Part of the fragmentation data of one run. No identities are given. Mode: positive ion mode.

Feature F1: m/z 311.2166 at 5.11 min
strong (>30%): 105.0318 149.0579
medium (5-30%): 81.0690 93.0681 95.0475 95.0835 99.0797 107.0840 109.0988 119.0845 121.0988 131.0846 133.0998 135.1142 141.1253 149.0943 163.0734 165.0903 193.1185 275.2015 309.2010 309.2482

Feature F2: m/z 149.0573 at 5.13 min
strong (>30%): 95.0478 105.0344
medium (5-30%): 77.0384 106.0363 149.0575
weak (<5%): 96.0505

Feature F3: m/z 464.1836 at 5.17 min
strong (>30%): 149.0215 149.0573
medium (5-30%): 95.0842 105.0322 145.0970 150.0608 193.0816 461.2706 461.3087 462.3195
weak (<5%): 81.0679 93.0686 119.0829 125.0945 133.0978 135.0764 147.1143 165.0882 215.0182 381.0920 403.1624 462.2496

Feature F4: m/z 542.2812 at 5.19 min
strong (>30%): 162.1102
medium (5-30%): 163.1124 337.0994 339.1654 383.3228 483.2056
weak (<5%): 95.0830 109.1000 125.0939 127.1107 147.1149 151.1080 159.1143 161.1312 221.1496 355.2613 381.1696 465.2430 504.3386 539.3242 539.3626 540.3209

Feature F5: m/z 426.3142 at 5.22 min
strong (>30%): 355.2573
medium (5-30%): 145.0993 147.1143 161.1281 199.1451 213.1593 245.1487 356.2608 373.2690
weak (<5%): 105.0684 131.0847 133.0995 159.1146 175.1441 185.1287 247.1664 254.2006 255.2060 261.1802 337.2471 357.2664 423.3188

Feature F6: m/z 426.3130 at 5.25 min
strong (>30%): 196.2031 242.2079 355.2567
medium (5-30%): 91.0524 105.0320 107.0848 119.0837 121.0629 159.1161 163.0714 163.1087 180.9874 197.2077 213.1625 215.0183 243.2111 245.1473 254.2034 355.2072 356.2625 373.2672 423.3184

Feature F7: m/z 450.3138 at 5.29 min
strong (>30%): 201.1606 339.2628 414.2936
medium (5-30%): 121.0989 133.0982 135.1145 145.0990 147.1140 149.1296 158.0783 159.1147 161.1298 163.1093 175.1454 177.1254 189.1608 213.1597 215.1760 321.2519 340.2654 413.2985 415.2976

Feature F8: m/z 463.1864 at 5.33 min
strong (>30%): 463.1857
medium (5-30%): 233.0757 347.1049
weak (<5%): 107.0819 125.0966 133.0987 135.1147 145.0982 147.1136 149.0562 149.0978 159.1133 179.1067 201.1224 261.1091 271.1131 348.1094 414.2901 460.3467 461.2067 461.2529 461.2841

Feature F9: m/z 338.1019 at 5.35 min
strong (>30%): 149.0565 191.1014 319.2688 338.1026
medium (5-30%): 81.0687 105.0337 131.0827 143.0810 145.0980 159.1145 168.1399 195.0949 197.0100 336.2479 336.2887

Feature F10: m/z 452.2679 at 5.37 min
strong (>30%): 194.1145 307.1969
medium (5-30%): 195.1176 239.1355 279.2036 308.1991
weak (<5%): 124.0735 223.1385

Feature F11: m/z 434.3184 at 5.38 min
strong (>30%): 121.0627 262.2119 292.1851 434.3193
medium (5-30%): 109.0997 122.0657 142.1573 149.0585 172.1296 263.2137 293.1888 296.2543 314.2628
weak (<5%): 83.0850 105.0417 121.0992 125.0948 135.1179 389.2188 403.0883 416.3107 431.2385

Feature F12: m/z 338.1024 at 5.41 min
strong (>30%): 149.0590 319.2680 335.2137 336.2173 338.1027
medium (5-30%): 85.0277 105.0688 107.0826 109.0653 117.0666 121.0998 123.0771 144.0939 160.1167 163.0738 166.1560 189.0859 203.1090 237.0596 296.2540 318.2086 320.2721

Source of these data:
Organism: Homo sapiens
Acquired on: maXis
Preparation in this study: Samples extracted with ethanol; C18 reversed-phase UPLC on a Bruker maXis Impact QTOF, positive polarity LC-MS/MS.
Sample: material: feces; clinical group: healthy late preterm infant; method: C18 RP-UPLC maXis Impact positive mode
